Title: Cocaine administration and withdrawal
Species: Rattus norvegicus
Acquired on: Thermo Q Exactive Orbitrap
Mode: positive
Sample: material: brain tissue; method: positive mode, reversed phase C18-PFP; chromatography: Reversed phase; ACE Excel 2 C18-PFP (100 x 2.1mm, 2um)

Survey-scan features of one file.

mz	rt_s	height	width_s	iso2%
858.7	238	3.9e4	5	-
334.0	238	3.5e4	3	-
943.3	238	3.2e4	1	-
986.3	239	5.0e4	1	-
942.6	239	4.4e4	3	-
203.1	239	7.5e4	2	-
95.2	239	7.5e4	5	-
305.1	239	5.8e4	2	-
225.1	239	5.5e4	2	-
779.0	239	5.5e4	3	-
483.7	239	3.1e4	2	-
160.3	240	4.0e4	6	-
862.2	240	3.3e4	8	-
148.1	240	3.2e4	15	-
548.4	240	4.7e4	2	-
546.9	240	8.4e4	2	-
557.9	240	6.8e4	2	-
538.4	240	6.2e4	2	-
242.0	240	5.0e4	2	-
498.6	240	3.4e4	4	-
299.2	241	5.0e4	3	-
302.2	241	3.1e4	2	-
298.2	242	8.9e4	3	-
768.0	242	5.1e4	3	-
768.7	242	4.9e4	3	-
775.6	242	4.7e4	3	-
340.3	242	3.6e4	3	-
315.1	242	3.1e4	4	-
428.4	242	3.0e4	3	-
936.4	242	5.0e4	3	-
789.4	242	4.2e4	3	-
808.0	242	3.2e4	3	-
568.9	243	7.2e4	2	-
580.0	243	6.6e4	2	-
869.9	243	5.8e4	3	-
855.3	243	5.6e4	3	-
560.5	243	5.1e4	2	-
951.8	243	4.9e4	4	-
391.1	243	4.8e4	3	-
936.9	243	3.7e4	3	-
794.4	243	3.1e4	3	-
957.3	243	6.0e4	3	-
834.3	243	3.9e4	3	-
780.9	243	3.1e4	3	-
957.8	243	6.6e4	3	-
894.8	243	5.5e4	2	-
952.5	243	5.5e4	2	-
917.2	243	5.1e4	3	-
850.1	243	4.3e4	8	-
951.4	243	3.9e4	4	-
796.7	243	3.5e4	2	-
764.3	243	3.3e4	3	-
871.4	243	3.3e4	3	-
870.5	243	3.1e4	5	-
334.2	243	3.0e4	2	-
852.6	244	5.7e4	3	-
851.5	244	4.6e4	3	-
407.4	244	3.7e4	2	-
836.2	244	3.6e4	3	-
591.0	245	7.8e4	2	-
852.1	245	7.4e4	3	-
592.3	245	5.6e4	2	-
582.4	245	5.3e4	2	-
206.9	245	4.9e4	6	-
807.4	245	5.7e4	2	-
815.9	245	5.7e4	2	-
801.6	245	3.3e4	3	-
907.3	246	6.3e4	3	-
131.3	246	3.5e4	4	-
86.6	246	3.2e4	8	-
201.0	246	6.3e4	12	-
300.2	246	5.9e4	3	-
363.0	246	3.6e4	3	-
129.2	246	7.4e4	3	-
612.9	246	4.2e4	2	-
980.7	246	3.5e4	5	-
301.2	246	3.1e4	2	-
409.1	246	3.0e4	2	-
302.2	247	3.3e4	3	-
868.2	247	3.0e4	5	-
213.1	247	1.3e5	3	-
923.6	247	4.7e4	6	-
895.9	247	4.3e4	3	-
879.6	247	3.4e4	2	-
849.0	248	1.2e5	2	-
923.2	248	6.9e4	3	-
927.8	248	5.8e4	2	-
858.4	248	5.8e4	4	-
211.2	248	5.7e4	3	-
853.2	248	5.0e4	3	-
984.2	248	3.1e4	3	-
961.2	248	3.0e4	3	-
643.5	248	1.2e5	1	-
929.0	248	1.0e5	3	-
921.2	248	9.0e4	3	-
859.4	248	8.5e4	3	-
435.1	248	8.4e4	2	-
853.7	248	6.5e4	4	-
955.4	248	4.4e4	4	-
861.8	248	4.0e4	6	-
635.0	248	3.9e4	3	-
326.0	248	3.8e4	5	-
831.9	248	3.4e4	3	-
694.9	248	3.1e4	2	-
996.5	249	8.8e4	2	24
994.3	249	8.4e4	3	-
644.3	249	8.0e4	2	-
910.7	249	7.5e4	3	-
927.4	249	7.4e4	3	-
995.0	249	7.2e4	3	-
912.9	249	7.1e4	3	-
982.6	249	7.1e4	3	-
835.1	249	6.9e4	3	25
882.0	249	6.8e4	3	-
895.1	249	6.8e4	3	-
956.1	249	6.4e4	3	-
912.0	249	6.2e4	4	-
698.2	249	5.0e4	3	-
946.6	249	5.0e4	4	-
951.9	249	4.6e4	3	-
852.9	249	4.5e4	3	-
925.5	249	4.4e4	3	-
697.2	249	4.1e4	3	-
901.6	249	4.0e4	8	-
812.6	249	3.9e4	2	-
850.8	249	3.6e4	4	-
903.7	249	3.3e4	3	-
278.2	249	3.1e4	3	-
834.0	249	3.1e4	5	-
898.9	249	7.2e4	3	-
875.0	249	6.7e4	3	-
813.0	249	5.4e4	3	-
794.0	249	5.1e4	4	-
892.9	249	4.4e4	4	-
902.1	249	4.3e4	4	-
993.2	249	3.8e4	6	-
978.2	249	3.6e4	5	-
891.6	249	3.3e4	3	-
896.4	249	3.3e4	3	-
819.2	249	3.1e4	8	-
835.5	249	5.0e4	4	-
892.3	249	4.3e4	3	-
839.1	249	4.3e4	4	-
796.2	249	3.8e4	5	-
864.4	249	3.6e4	4	-
986.0	249	3.5e4	3	-
839.8	249	3.4e4	3	-
932.4	249	3.3e4	4	-
891.2	249	3.2e4	8	-
730.1	249	3.0e4	3	-
426.3	250	9.6e4	3	-
451.4	250	8.1e4	2	-
432.6	250	5.2e4	2	-
438.3	250	3.8e4	3	-
668.0	250	3.6e4	1	-
666.1	250	8.8e4	3	-
444.1	250	4.9e4	2	-
445.1	250	3.3e4	3	-
173.0	251	9.5e4	64	-
346.3	251	7.2e4	3	-
175.0	251	4.8e4	46	-
347.2	251	4.5e4	2	-
786.1	251	4.1e4	4	-
963.5	251	3.8e4	6	-
810.6	251	9.0e4	4	-
785.7	251	8.3e4	4	-
887.8	251	7.2e4	5	-
298.2	251	6.7e4	2	-
316.1	251	6.0e4	3	-
315.0	251	5.2e4	3	-
299.3	251	4.4e4	2	-
834.6	251	4.1e4	4	-
980.4	251	3.5e4	4	-
687.6	252	1.5e5	2	-
872.2	252	1.1e5	4	-
888.2	252	1.0e5	3	23
876.0	252	6.8e4	4	-
885.0	252	6.8e4	4	-
458.8	252	6.3e4	4	-
447.5	252	5.8e4	2	-
452.9	252	5.1e4	3	-
836.7	252	5.0e4	2	-
821.5	252	4.8e4	5	-
826.5	252	3.9e4	2	-
466.1	252	3.8e4	2	-
900.1	252	3.4e4	4	-
459.5	252	3.3e4	3	-
214.0	252	3.2e4	3	-
910.2	252	3.0e4	3	-
877.8	252	8.7e4	3	-
827.3	252	7.9e4	2	-
886.0	252	7.7e4	4	-
813.9	252	6.8e4	3	27
885.4	252	6.2e4	4	-
823.9	252	5.2e4	4	-
887.3	252	4.7e4	3	-
825.4	252	4.3e4	4	-
790.1	252	3.2e4	4	-
176.1	252	3.1e4	23	-
898.0	252	3.1e4	3	-
224.2	253	7.8e4	2	-
893.2	253	4.6e4	2	-
123.1	253	3.2e4	20	-
902.6	253	3.0e4	3	-
709.6	253	1.0e5	2	-
871.7	253	9.5e4	2	-
954.3	253	6.7e4	3	-
784.3	253	5.1e4	3	-
960.9	253	3.7e4	3	-
863.7	253	3.0e4	4	-
950.0	253	9.8e4	3	-
953.5	253	8.8e4	4	-
865.5	253	8.1e4	3	26
710.3	253	8.1e4	2	-
480.6	253	6.5e4	2	-
467.8	253	6.5e4	3	-
473.4	253	6.3e4	3	-
945.1	253	5.1e4	2	-
461.9	253	5.0e4	3	-
935.2	253	4.5e4	4	-
474.4	253	4.2e4	2	-
869.2	253	3.5e4	9	-
884.2	253	3.4e4	5	-
481.2	253	3.0e4	4	-
869.9	254	8.0e4	4	-
937.2	254	7.2e4	3	-
952.9	254	6.7e4	4	-
294.3	254	5.5e4	3	-
927.0	254	4.7e4	6	-
942.2	254	3.8e4	4	-
286.2	254	7.7e4	2	-
935.7	254	4.9e4	4	-
330.1	254	4.2e4	7	-
287.2	254	4.1e4	3	-
999.5	255	1.5e5	2	-
488.0	255	8.5e4	1	25
495.4	255	8.1e4	2	-
476.6	255	6.2e4	2	-
846.0	255	5.3e4	2	-
482.2	255	4.9e4	3	-
390.9	255	4.2e4	3	-
972.9	255	3.6e4	7	-
949.4	255	3.1e4	4	-
734.0	255	3.1e4	2	-
494.3	255	7.5e4	3	-
493.5	255	6.8e4	3	-
967.7	255	3.6e4	6	-
868.2	255	3.3e4	3	-
502.8	256	9.3e4	2	19
497.2	256	6.9e4	3	-
510.2	256	6.9e4	2	-
509.0	256	6.7e4	3	-
753.9	256	4.1e4	2	-
491.3	256	6.3e4	2	-
891.1	256	4.0e4	3	-
970.8	256	3.7e4	3	-
960.2	257	3.9e4	5	-
506.0	257	7.1e4	2	-
917.4	257	6.6e4	2	-
968.7	257	4.6e4	2	-
524.8	258	1.1e5	2	-
511.8	258	9.6e4	2	-
517.3	258	8.8e4	2	-
916.8	258	8.6e4	5	-
971.8	258	7.3e4	2	-
977.7	258	7.2e4	2	-
775.5	258	4.9e4	2	-
966.8	258	4.9e4	1	-
973.7	258	3.5e4	3	-
986.8	258	3.0e4	5	-
966.0	258	3.9e4	2	-
943.8	258	3.4e4	2	-
520.8	259	9.4e4	2	-
532.1	259	8.8e4	2	-
307.2	259	8.4e4	2	-
526.3	259	7.5e4	2	-
533.0	259	5.5e4	2	-
203.1	259	5.2e4	6	-
797.6	259	3.9e4	2	-
117.2	259	3.3e4	18	-
178.1	259	3.1e4	3	-
240.1	259	3.1e4	2	-
903.7	259	3.0e4	4	-
204.9	259	1.2e5	18	-
887.1	259	3.8e4	2	-
985.3	259	3.4e4	4	-
190.1	259	3.0e4	2	-
892.7	260	6.6e4	3	-
814.6	260	5.0e4	3	-
790.7	260	4.2e4	2	-
547.8	260	4.2e4	3	-
898.4	260	3.9e4	2	-
554.1	260	7.9e4	3	-
541.1	260	7.8e4	2	-
204.2	260	7.2e4	5	-
535.4	260	7.0e4	3	-
894.6	260	3.2e4	3	-
907.7	260	3.1e4	3	-
949.2	261	6.0e4	3	-
837.9	261	5.0e4	4	-
980.3	261	5.0e4	5	-
876.4	261	4.6e4	3	-
767.9	261	4.5e4	3	-
569.4	261	4.4e4	3	-
969.8	261	3.9e4	3	-
811.9	261	3.9e4	3	-
885.2	261	3.5e4	5	-
871.3	261	3.4e4	3	-
561.4	262	7.5e4	2	-
568.8	262	6.9e4	2	-
550.3	262	6.7e4	2	-
555.8	262	6.0e4	3	-
934.0	262	4.8e4	3	-
864.1	262	4.5e4	3	-
960.4	262	4.0e4	3	-
916.0	262	3.7e4	3	-
161.0	262	7.7e4	7	-
987.7	262	5.0e4	2	-
549.7	262	3.8e4	4	-
445.3	262	3.0e4	2	-
576.1	262	8.4e4	2	-
583.5	262	7.8e4	2	-
570.4	262	7.4e4	2	-
976.0	262	6.1e4	3	-
848.6	262	5.6e4	2	-
943.3	262	5.1e4	3	-
986.2	262	3.5e4	2	-
211.1	262	3.3e4	13	-
564.9	263	4.6e4	2	-
974.0	263	4.5e4	3	-
829.3	263	4.1e4	2	-
976.4	263	6.0e4	3	-
579.4	263	5.1e4	2	-
231.1	263	5.1e4	3	-
921.0	263	4.4e4	3	-
228.2	263	3.6e4	3	-
937.9	263	3.3e4	6	-
451.6	263	3.1e4	3	-
233.2	263	3.0e4	13	-
95.6	264	1.5e5	12	-
598.2	264	1.1e5	2	-
923.3	264	1.0e5	2	-
585.2	264	7.4e4	2	-
452.3	264	7.0e4	2	-
977.0	264	6.3e4	1	-
925.1	264	5.5e4	4	-
206.9	264	4.7e4	19	-
921.9	264	4.3e4	3	-
984.3	264	4.3e4	2	-
225.1	264	4.0e4	2	-
909.7	264	3.9e4	3	-
230.2	264	3.5e4	2	-
242.0	264	1.0e5	2	-
454.4	264	8.2e4	3	15
987.2	264	7.0e4	3	-
590.7	264	5.8e4	3	-
995.0	264	5.4e4	2	-
876.6	264	4.1e4	2	-
989.6	264	3.9e4	2	-
908.7	264	3.3e4	3	-
599.9	264	8.0e4	3	-
612.9	264	7.7e4	3	-
778.0	264	6.9e4	3	-
462.9	264	5.9e4	2	-
809.0	264	5.6e4	4	-
594.0	264	5.5e4	3	-
914.7	264	3.4e4	3	-
605.4	265	7.2e4	2	-
823.0	265	4.8e4	6	-
464.1	265	4.0e4	1	-
977.4	265	3.1e4	3	-
626.3	265	7.4e4	3	-
627.6	265	5.7e4	2	-
928.6	265	5.3e4	2	-
208.9	265	4.3e4	13	-
620.1	265	4.2e4	3	-
465.3	265	3.5e4	3	-
475.2	266	6.7e4	2	-
621.3	266	3.2e4	3	-
846.0	266	3.0e4	3	-
640.5	267	9.8e4	2	-
485.0	267	9.7e4	2	-
486.3	267	7.3e4	3	20
896.1	267	5.3e4	2	-
642.5	267	5.3e4	1	-
634.7	267	4.2e4	2	-
635.6	267	4.1e4	2	-
476.3	267	4.0e4	2	-
971.2	267	4.0e4	1	-
467.9	267	3.7e4	2	-
480.7	267	3.6e4	3	-
623.3	267	3.5e4	2	-
973.5	267	3.3e4	4	-
496.0	268	6.7e4	2	-
649.6	268	6.0e4	2	-
643.8	268	4.3e4	3	-
483.2	268	3.7e4	2	-
478.9	268	3.5e4	4	-
655.3	268	9.7e4	2	-
491.9	268	4.4e4	3	-
